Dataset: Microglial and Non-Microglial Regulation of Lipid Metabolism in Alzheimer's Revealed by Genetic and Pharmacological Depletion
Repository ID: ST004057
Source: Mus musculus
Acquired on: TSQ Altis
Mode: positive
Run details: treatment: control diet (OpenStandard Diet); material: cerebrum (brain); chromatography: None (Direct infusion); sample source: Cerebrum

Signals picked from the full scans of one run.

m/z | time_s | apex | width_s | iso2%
875.0 | 335 | 2.3e5 | 16 | -
938.4 | 335 | 2.1e5 | 19 | -
995.5 | 335 | 1.7e5 | 18 | -
906.1 | 335 | 1.7e5 | 19 | -
679.6 | 336 | 7.4e5 | 5 | -
697.5 | 336 | 3.8e5 | 43 | -
908.8 | 336 | 3.8e5 | 82 | -
997.6 | 336 | 3.1e5 | 16 | -
975.4 | 336 | 2.2e5 | 10 | -
998.1 | 337 | 3.1e5 | 5 | -
655.2 | 337 | 2.8e5 | 27 | -
847.1 | 337 | 2.6e5 | 9 | -
948.7 | 337 | 2.2e5 | 47 | -
945.2 | 337 | 1.4e5 | 6 | -
611.9 | 337 | 2.1e5 | 12 | -
987.4 | 337 | 2.0e5 | 11 | -
977.7 | 337 | 2.0e5 | 39 | -
876.1 | 337 | 1.5e5 | 18 | -
642.8 | 338 | 1.6e5 | 6 | -
608.8 | 338 | 1.6e5 | 9 | -
948.2 | 338 | 1.4e5 | 9 | -
920.1 | 339 | 2.3e5 | 5 | -
981.5 | 339 | 1.8e5 | 9 | -
846.7 | 340 | 3.6e5 | 324 | -
668.5 | 340 | 3.6e5 | 28 | -
623.4 | 340 | 3.4e5 | 312 | -
955.4 | 340 | 2.1e5 | 14 | -
933.7 | 341 | 3.1e5 | 30 | -
917.1 | 341 | 2.7e5 | 4 | -
957.8 | 341 | 2.4e5 | 59 | -
676.9 | 341 | 2.1e5 | 8 | -
999.5 | 341 | 1.8e5 | 14 | -
653.5 | 341 | 5.5e5 | 73 | -
626.0 | 341 | 3.1e5 | 5 | -
656.5 | 341 | 2.7e5 | 89 | -
963.7 | 341 | 2.5e5 | 284 | -
991.8 | 341 | 2.4e5 | 50 | -
747.5 | 342 | 5.5e5 | 77 | -
748.6 | 342 | 4.8e5 | 21 | -
901.7 | 342 | 3.5e5 | 85 | -
929.3 | 342 | 2.6e5 | 10 | -
957.0 | 342 | 2.1e5 | 13 | -
971.8 | 342 | 2.1e5 | 18 | -
946.1 | 342 | 1.9e5 | 7 | -
921.0 | 342 | 1.7e5 | 8 | -
941.8 | 343 | 3.3e5 | 320 | -
949.7 | 343 | 2.3e5 | 11 | -
944.3 | 343 | 2.1e5 | 26 | -
685.5 | 344 | 7.1e5 | 48 | -
940.1 | 344 | 2.3e5 | 4 | -
954.8 | 344 | 2.1e5 | 26 | -
978.9 | 344 | 2.0e5 | 32 | -
958.5 | 344 | 2.0e5 | 5 | -
994.6 | 344 | 1.7e5 | 13 | -
697.6 | 345 | 3.3e5 | 4 | -
648.2 | 345 | 2.6e5 | 9 | -
611.1 | 345 | 2.4e5 | 11 | -
658.6 | 345 | 3.1e5 | 350 | -
676.7 | 345 | 2.6e5 | 7 | -
953.4 | 345 | 2.1e5 | 20 | -
625.7 | 346 | 3.9e5 | 10 | -
824.0 | 346 | 2.6e5 | 10 | -
635.2 | 346 | 2.6e5 | 17 | -
965.7 | 346 | 2.1e5 | 14 | -
976.6 | 346 | 1.8e5 | 6 | -
748.0 | 347 | 4.9e5 | 21 | -
878.7 | 347 | 3.7e5 | 63 | -
709.8 | 347 | 2.6e5 | 8 | -
967.9 | 347 | 2.4e5 | 52 | -
649.9 | 347 | 2.2e5 | 9 | -
977.0 | 347 | 1.8e5 | 8 | -
776.6 | 348 | 4.6e5 | 324 | -
961.7 | 348 | 2.5e5 | 317 | -
951.5 | 348 | 2.0e5 | 22 | -
981.9 | 348 | 2.0e5 | 40 | -
981.0 | 348 | 1.6e5 | 19 | -
937.7 | 349 | 4.4e5 | 6 | -
725.8 | 349 | 3.2e5 | 10 | -
640.8 | 349 | 2.5e5 | 8 | -
952.7 | 349 | 2.4e5 | 299 | -
987.9 | 349 | 2.3e5 | 30 | -
986.6 | 349 | 2.3e5 | 25 | -
975.7 | 349 | 2.2e5 | 35 | -
614.8 | 349 | 2.2e5 | 5 | -
983.9 | 349 | 1.9e5 | 29 | -
992.6 | 349 | 1.9e5 | 6 | -
930.4 | 349 | 1.6e5 | 6 | -
924.5 | 349 | 1.5e5 | 12 | -
637.0 | 349 | 2.6e5 | 22 | -
926.8 | 349 | 2.3e5 | 299 | -
957.4 | 349 | 2.1e5 | 14 | -
979.6 | 349 | 2.1e5 | 24 | -
940.5 | 349 | 1.7e5 | 13 | -
959.8 | 350 | 2.4e5 | 92 | -
918.5 | 350 | 2.0e5 | 22 | -
727.9 | 351 | 3.8e5 | 5 | -
875.6 | 351 | 2.5e5 | 75 | -
918.8 | 351 | 2.2e5 | 38 | -
718.2 | 351 | 1.9e5 | 7 | -
953.0 | 352 | 1.9e5 | 16 | -
